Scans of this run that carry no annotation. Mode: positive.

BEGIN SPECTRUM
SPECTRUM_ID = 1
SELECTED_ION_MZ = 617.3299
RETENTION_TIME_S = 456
Product m/z, Relative intensity
89.061, 1
128.073, 1
177.076, 1
221.138, 2
265.103, 1
297.134, 1
327.202, 5
341.238, 1
343.318, 1
359.189, 1
361.185, 5
497.376, 4
498.384, 2
537.433, 24
538.440, 8
539.442, 2
615.412, 2
617.330, 100
END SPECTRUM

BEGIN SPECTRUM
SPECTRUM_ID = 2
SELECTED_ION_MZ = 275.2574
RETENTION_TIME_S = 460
Product m/z, Relative intensity
117.091, 21
151.070, 17
171.114, 13
173.166, 25
215.190, 24
227.960, 18
237.212, 13
254.062, 10
257.251, 100
258.251, 47
258.286, 4
273.252, 12
END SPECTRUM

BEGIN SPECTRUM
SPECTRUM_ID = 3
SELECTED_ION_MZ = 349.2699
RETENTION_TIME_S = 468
Product m/z, Relative intensity
103.070, 6
133.098, 10
237.182, 7
251.125, 7
265.251, 6
266.095, 7
271.116, 9
273.259, 6
279.062, 5
287.274, 6
305.247, 6
306.239, 7
306.273, 9
311.263, 10
316.271, 8
344.208, 5
347.296, 18
349.269, 100
END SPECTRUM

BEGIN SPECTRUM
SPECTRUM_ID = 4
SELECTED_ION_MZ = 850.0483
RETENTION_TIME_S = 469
Product m/z, Relative intensity
325.086, 5
339.938, 8
415.258, 6
431.936, 8
432.319, 6
439.333, 10
465.318, 6
517.198, 7
543.979, 6
594.040, 5
655.970, 7
675.983, 24
694.033, 6
807.998, 100
809.013, 12
847.519, 7
847.594, 6
850.045, 62
END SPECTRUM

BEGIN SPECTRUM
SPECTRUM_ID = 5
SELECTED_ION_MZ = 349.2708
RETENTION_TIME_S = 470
Product m/z, Relative intensity
148.086, 4
159.002, 5
179.065, 4
195.057, 1
199.166, 5
209.081, 4
243.207, 3
294.122, 3
306.239, 6
311.361, 3
313.167, 5
333.175, 2
347.011, 2
347.152, 2
347.252, 6
347.294, 7
347.328, 4
349.268, 100
END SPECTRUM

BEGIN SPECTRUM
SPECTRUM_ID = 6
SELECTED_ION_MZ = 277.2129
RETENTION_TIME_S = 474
Product m/z, Relative intensity
164.151, 22
234.139, 12
236.947, 18
261.040, 14
277.215, 100
END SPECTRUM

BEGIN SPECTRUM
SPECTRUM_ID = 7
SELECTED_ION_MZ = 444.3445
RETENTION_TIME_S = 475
Product m/z, Relative intensity
161.135, 86
169.013, 70
173.076, 95
174.157, 60
174.959, 74
175.133, 64
177.144, 83
195.102, 58
281.165, 55
282.799, 74
359.324, 93
363.192, 90
364.201, 60
385.124, 66
399.231, 64
404.230, 85
441.314, 66
442.255, 100
END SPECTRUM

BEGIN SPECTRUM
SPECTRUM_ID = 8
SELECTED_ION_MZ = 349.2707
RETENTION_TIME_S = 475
Product m/z, Relative intensity
97.103, 11
115.075, 15
153.120, 11
190.971, 15
207.170, 20
223.001, 15
223.117, 5
230.001, 6
259.120, 12
270.059, 9
322.020, 11
347.047, 12
347.152, 6
347.290, 5
349.269, 100
END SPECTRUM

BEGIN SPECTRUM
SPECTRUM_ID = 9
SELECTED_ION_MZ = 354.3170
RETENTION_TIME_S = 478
Product m/z, Relative intensity
101.043, 16
108.088, 18
131.087, 14
166.091, 16
181.190, 17
193.191, 15
230.127, 20
253.295, 19
254.263, 15
265.249, 20
273.262, 15
274.273, 19
282.222, 15
289.248, 19
291.263, 22
311.282, 18
331.300, 100
335.204, 16
END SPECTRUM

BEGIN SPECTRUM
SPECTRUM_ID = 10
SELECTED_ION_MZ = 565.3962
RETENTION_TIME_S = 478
Product m/z, Relative intensity
153.093, 15
176.151, 16
209.183, 15
221.084, 13
223.061, 14
241.195, 18
256.256, 24
306.205, 16
327.139, 15
329.201, 12
363.386, 12
471.102, 13
511.209, 13
547.391, 15
562.368, 14
563.392, 18
563.424, 13
565.394, 100
END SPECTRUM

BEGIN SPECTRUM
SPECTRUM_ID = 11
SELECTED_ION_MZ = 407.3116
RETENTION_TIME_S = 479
Product m/z, Relative intensity
164.149, 11
169.084, 11
172.039, 14
194.990, 14
204.021, 13
211.069, 11
225.145, 13
241.212, 13
245.050, 15
325.271, 10
343.207, 12
346.131, 17
364.203, 11
365.208, 15
405.165, 14
405.225, 12
405.325, 14
407.314, 100
END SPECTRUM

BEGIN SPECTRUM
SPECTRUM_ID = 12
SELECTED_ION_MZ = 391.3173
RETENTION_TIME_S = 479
Product m/z, Relative intensity
113.133, 75
132.085, 43
136.987, 100
191.091, 78
224.074, 66
307.122, 57
325.828, 99
349.179, 49
350.206, 93
369.195, 99
370.215, 51
389.274, 51
END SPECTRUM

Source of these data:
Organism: Homo sapiens
Mass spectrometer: maXis
Preparation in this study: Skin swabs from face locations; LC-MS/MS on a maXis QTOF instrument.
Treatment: Colgate facial cleanser
Material: facial skin swab
Time: day 14, 88 hours after use
Title: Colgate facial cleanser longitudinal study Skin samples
